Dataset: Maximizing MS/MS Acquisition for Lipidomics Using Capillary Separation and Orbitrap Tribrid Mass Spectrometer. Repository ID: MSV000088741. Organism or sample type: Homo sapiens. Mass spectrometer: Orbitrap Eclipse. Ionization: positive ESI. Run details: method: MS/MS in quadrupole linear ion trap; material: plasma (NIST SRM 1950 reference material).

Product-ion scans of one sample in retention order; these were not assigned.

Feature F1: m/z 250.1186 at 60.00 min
233.157:35 231.939:88 229.029:37 222.109:73 204.250:58 194.097:81 162.069:45 143.982:35 132.072:64 105.011:90 99.020:55 87.070:54 81.051:47 58.960:100

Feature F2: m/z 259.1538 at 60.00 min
231.132:75 215.208:55 214.874:51 198.928:49 185.166:50 166.946:49 158.882:55 129.036:100 110.971:60 101.099:46 99.098:95 70.974:49 56.972:71 55.057:54

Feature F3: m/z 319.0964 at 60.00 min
301.204:17 255.320:8 248.735:8 224.942:21 173.112:12 137.086:13 121.078:35 113.990:8 113.033:15 111.119:9 109.132:10 98.960:100 95.109:10 74.963:13

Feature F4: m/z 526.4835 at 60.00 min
452.949:19 450.975:12 445.269:10 440.820:13 420.953:11 398.727:10 397.223:13 373.121:15 354.280:11 326.905:9 293.814:15 184.922:9 100.123:100 99.013:12

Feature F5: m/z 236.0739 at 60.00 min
221.047:21 210.105:34 182.061:55 180.046:16 164.080:100 161.016:14 138.084:17 122.032:46 114.108:20 94.947:28 87.122:46 83.057:21 59.019:38 56.938:50
